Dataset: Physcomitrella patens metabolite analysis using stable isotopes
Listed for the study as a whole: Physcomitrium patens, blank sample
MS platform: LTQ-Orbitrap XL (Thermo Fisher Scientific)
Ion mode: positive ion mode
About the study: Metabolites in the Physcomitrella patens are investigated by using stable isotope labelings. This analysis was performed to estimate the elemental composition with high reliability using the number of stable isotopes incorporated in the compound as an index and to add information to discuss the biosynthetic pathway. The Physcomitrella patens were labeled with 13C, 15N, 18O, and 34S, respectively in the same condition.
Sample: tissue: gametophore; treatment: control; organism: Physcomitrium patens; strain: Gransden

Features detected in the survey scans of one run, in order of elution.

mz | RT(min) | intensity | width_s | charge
546.401 | 48.38 | 2.6e4 | 23 | 1
594.377 | 48.43 | 8.7e4 | 45 | 1
383.258 | 48.43 | 2.3e4 | 20 | 1
729.419 | 48.47 | 8.8e4 | 14 | 1
645.269 | 48.47 | 3.8e4 | 40 | 1
738.479 | 48.47 | 2.0e4 | 14 | 1
707.437 | 48.47 | 2.0e4 | 14 | 1
745.393 | 48.47 | 1.9e4 | 14 | 1
660.542 | 48.66 | 2.6e4 | 37 | 1
746.448 | 48.66 | 2.5e4 | 23 | 1
660.432 | 48.76 | 1.0e5 | 17 | 1
665.388 | 48.76 | 1.9e4 | 17 | 1
681.422 | 48.80 | 1.7e4 | 14 | 1
732.454 | 48.85 | 2.1e4 | 44 | -
284.295 | 48.95 | 6.6e4 | 28 | 1
705.421 | 49.22 | 1.0e5 | 13 | 1
727.403 | 49.22 | 2.0e4 | 16 | 1
722.448 | 49.26 | 1.5e5 | 13 | 1
778.547 | 49.26 | 1.1e5 | 30 | 1
729.494 | 49.26 | 6.9e4 | 27 | 1
567.441 | 49.26 | 3.9e4 | 27 | 1
307.227 | 49.26 | 3.1e4 | 27 | 1
698.448 | 49.26 | 3.0e4 | 35 | 1
792.563 | 49.26 | 2.2e4 | 30 | 1
543.368 | 49.26 | 2.1e4 | 13 | 1
449.363 | 49.26 | 2.0e4 | 33 | 1
736.464 | 49.26 | 1.8e4 | 13 | 1
626.478 | 49.26 | 1.8e4 | 27 | 1
692.422 | 49.26 | 1.7e4 | 41 | 1
785.461 | 49.31 | 8.2e4 | 32 | 1
738.479 | 49.31 | 4.1e4 | 38 | 1
831.574 | 49.31 | 2.2e4 | 24 | 1
1041.779 | 49.31 | 2.1e4 | 27 | 1
658.417 | 49.31 | 1.9e4 | 35 | 1
764.558 | 49.35 | 1.6e4 | 24 | 1
310.311 | 49.58 | 5.2e4 | 28 | 1
801.552 | 49.63 | 1.0e5 | 31 | 1
335.258 | 49.63 | 5.9e4 | 39 | 1
963.605 | 49.63 | 4.8e4 | 31 | 1
783.541 | 49.63 | 2.4e4 | 28 | 1
409.274 | 49.72 | 6.9e4 | 17 | 1
796.477 | 49.72 | 2.1e4 | 23 | 1
985.587 | 49.77 | 7.6e4 | 37 | 1
1001.561 | 49.77 | 2.8e4 | 31 | 1
1121.642 | 49.77 | 2.4e4 | 124 | 1
644.495 | 49.82 | 2.0e4 | 14 | 1
520.270 | 49.86 | 1.6e5 | 14 | 1
506.254 | 49.86 | 1.0e5 | 14 | 1
489.228 | 49.86 | 8.2e4 | 14 | 1
534.286 | 49.86 | 6.4e4 | 14 | 1
791.249 | 49.96 | 9.8e4 | 52 | -
599.410 | 49.96 | 1.8e4 | 52 | 1
755.435 | 50.10 | 7.4e4 | 26 | 1
733.453 | 50.10 | 3.9e4 | 26 | 1
764.495 | 50.10 | 3.0e4 | 29 | 1
771.409 | 50.10 | 2.7e4 | 29 | 1
712.464 | 50.15 | 1.9e4 | 26 | 1
700.464 | 50.20 | 2.6e4 | 18 | 1
502.411 | 50.20 | 2.1e4 | 35 | 1
741.196 | 50.25 | 6.9e4 | 46 | 1
790.249 | 50.30 | 1.5e5 | 52 | -
792.246 | 50.30 | 5.9e4 | 49 | 1
463.131 | 50.30 | 5.9e4 | 18 | 1
371.102 | 50.30 | 3.8e4 | 75 | 1
445.121 | 50.30 | 2.5e4 | 26 | 1
556.443 | 50.30 | 2.4e4 | 15 | 1
804.264 | 50.30 | 2.4e4 | 55 | 1
480.158 | 50.30 | 2.2e4 | 15 | 1
797.162 | 50.30 | 2.1e4 | 49 | 1
658.526 | 50.30 | 1.9e4 | 29 | 1
691.442 | 50.45 | 1.5e5 | 14 | 1
529.389 | 50.45 | 1.2e5 | 14 | 1
512.416 | 50.45 | 3.4e4 | 14 | 1
709.453 | 50.45 | 1.9e4 | 14 | 1
747.408 | 50.45 | 1.7e4 | 14 | 1
740.495 | 50.50 | 2.1e4 | 14 | 1
551.373 | 50.50 | 2.0e4 | 20 | 1
640.502 | 50.54 | 2.4e4 | 26 | 1
653.297 | 50.54 | 2.0e4 | 23 | 1
569.384 | 50.64 | 6.5e4 | 17 | 1
753.419 | 50.64 | 5.7e4 | 38 | -
762.479 | 50.64 | 2.7e4 | 35 | 1
769.393 | 50.64 | 2.3e4 | 35 | 1
752.495 | 50.64 | 2.0e4 | 15 | 1
589.483 | 50.69 | 6.3e4 | 29 | 1
468.390 | 50.69 | 2.5e4 | 15 | 1
751.536 | 50.74 | 3.1e4 | 29 | 1
935.571 | 50.74 | 3.1e4 | 35 | 1
713.426 | 50.74 | 3.0e4 | 32 | 1
754.422 | 50.88 | 2.8e4 | 35 | 1
424.363 | 50.88 | 2.4e4 | 14 | 1
866.548 | 50.93 | 2.3e4 | 18 | 1
658.525 | 50.93 | 1.8e4 | 35 | -
700.464 | 50.98 | 2.7e4 | 18 | 1
707.437 | 51.08 | 1.4e5 | 18 | 1
344.316 | 51.08 | 2.8e4 | 21 | 1
545.384 | 51.08 | 2.6e4 | 29 | -
738.479 | 51.13 | 2.9e4 | 29 | 1
746.563 | 51.18 | 1.8e4 | 17 | 1
614.484 | 51.23 | 4.3e4 | 47 | 1
336.326 | 51.27 | 4.9e4 | 26 | 1
702.537 | 51.32 | 2.5e4 | 47 | 1
391.285 | 51.37 | 7.6e4 | 29 | 1
729.419 | 51.37 | 4.5e4 | 29 | 1
689.426 | 51.37 | 1.9e4 | 14 | 1
796.521 | 51.42 | 9.5e4 | 15 | 1
750.479 | 51.42 | 7.8e4 | 18 | 1
752.495 | 51.42 | 6.3e4 | 12 | 1
554.176 | 51.42 | 5.3e4 | 119 | -
584.474 | 51.42 | 2.0e4 | 44 | 1
639.282 | 51.42 | 1.9e4 | 15 | 1
860.589 | 51.52 | 1.9e4 | 21 | 1
658.511 | 51.56 | 4.1e4 | 50 | 1
655.277 | 51.56 | 1.7e4 | 12 | -
280.264 | 51.66 | 6.7e4 | 15 | 1
840.563 | 51.71 | 3.3e4 | 21 | 1
619.440 | 51.77 | 1.9e4 | 18 | 1
780.526 | 51.92 | 8.2e4 | 12 | 1
876.803 | 51.92 | 6.0e4 | 98 | -
570.458 | 51.92 | 5.6e4 | 50 | 1
666.604 | 51.92 | 2.9e4 | 94 | 1
745.489 | 51.92 | 2.3e4 | 12 | 1
353.121 | 51.92 | 1.8e4 | 15 | -
961.587 | 51.96 | 4.2e4 | 26 | 1
615.498 | 51.96 | 3.5e4 | 23 | 1
643.588 | 51.96 | 2.8e4 | 106 | 1
688.573 | 52.01 | 2.1e4 | 96 | 1
336.326 | 52.06 | 1.3e5 | 15 | 1
796.521 | 52.06 | 2.7e4 | 17 | 1
540.448 | 52.06 | 1.9e4 | 55 | 1
575.413 | 52.06 | 1.7e4 | 18 | 1
902.821 | 52.16 | 1.5e5 | 169 | 1
526.432 | 52.16 | 4.8e4 | 52 | 1
877.807 | 52.16 | 2.9e4 | 103 | 1
1072.310 | 52.16 | 1.8e4 | 102 | -
866.464 | 52.21 | 5.5e4 | 181 | 1
1220.351 | 52.21 | 4.5e4 | 181 | -
750.479 | 52.21 | 3.8e4 | 14 | 1
394.354 | 52.21 | 2.0e4 | 49 | 1
1222.350 | 52.25 | 4.6e4 | 181 | 1
531.387 | 52.25 | 2.2e4 | 22 | 1
702.215 | 52.29 | 1.1e5 | 34 | 1
790.547 | 52.29 | 8.9e4 | 18 | 1
482.406 | 52.29 | 4.8e4 | 30 | 1
487.361 | 52.29 | 2.7e4 | 13 | 1
496.421 | 52.29 | 2.7e4 | 27 | 1
726.516 | 52.29 | 1.7e4 | 18 | 1
925.273 | 52.29 | 1.7e4 | 122 | 1
716.231 | 52.34 | 1.9e4 | 31 | 1
607.243 | 52.42 | 1.7e4 | 17 | 1
607.267 | 52.46 | 2.4e4 | 22 | 1
435.396 | 52.46 | 2.3e4 | 15 | 1
815.219 | 52.46 | 2.2e4 | 29 | 1
655.281 | 52.50 | 1.0e5 | 17 | 1
645.252 | 52.50 | 6.3e4 | 17 | 1
606.289 | 52.50 | 6.1e4 | 12 | -
1221.351 | 52.50 | 5.3e4 | 184 | -
443.338 | 52.50 | 5.1e4 | 9 | 1
438.380 | 52.50 | 4.6e4 | 45 | 1
639.286 | 52.50 | 3.9e4 | 12 | 1
878.288 | 52.50 | 2.5e4 | 37 | 1
452.398 | 52.50 | 2.3e4 | 14 | 1
673.291 | 52.50 | 2.2e4 | 19 | 1
1105.677 | 52.50 | 2.2e4 | 9 | 1
871.188 | 52.50 | 2.2e4 | 22 | 1
924.273 | 52.50 | 2.2e4 | 184 | -
701.287 | 52.50 | 1.8e4 | 14 | 1
607.316 | 52.54 | 6.6e4 | 17 | 1
608.315 | 52.54 | 3.1e4 | 19 | -
608.273 | 52.54 | 1.9e4 | 17 | -
607.258 | 52.54 | 1.8e4 | 19 | 1
562.322 | 52.83 | 2.3e4 | 13 | -
665.520 | 52.83 | 2.0e4 | 21 | 1
1011.611 | 52.87 | 7.0e4 | 24 | 1
1020.672 | 52.87 | 2.0e4 | 24 | 1
1027.585 | 52.87 | 1.8e4 | 24 | 1
656.515 | 53.01 | 1.7e4 | 22 | 1
702.485 | 53.11 | 5.6e4 | 14 | 1
352.324 | 53.11 | 5.5e4 | 17 | 1
707.440 | 53.11 | 3.0e4 | 14 | 1
1027.328 | 53.16 | 2.1e4 | 79 | -
383.366 | 53.16 | 2.1e4 | 17 | 1
672.530 | 53.16 | 1.8e4 | 65 | -
554.181 | 53.20 | 6.5e4 | 21 | 1
982.653 | 53.40 | 3.6e4 | 24 | 1
628.504 | 53.45 | 1.9e4 | 66 | 1
728.499 | 53.45 | 1.8e4 | 15 | 1
700.468 | 53.50 | 6.4e4 | 15 | 1
705.423 | 53.50 | 3.6e4 | 15 | 1
683.441 | 53.50 | 1.8e4 | 27 | 1
714.483 | 53.50 | 1.7e4 | 15 | 1
588.385 | 53.55 | 2.4e4 | 45 | 1
504.327 | 53.60 | 4.9e4 | 48 | 1
584.478 | 53.60 | 2.1e4 | 63 | -
574.369 | 53.60 | 2.1e4 | 45 | 1
518.343 | 53.65 | 1.2e5 | 54 | 1
532.359 | 53.65 | 5.2e4 | 57 | 1
816.568 | 53.75 | 4.5e4 | 48 | 1
540.453 | 53.80 | 2.3e4 | 66 | 1
496.425 | 53.90 | 2.4e4 | 42 | 1
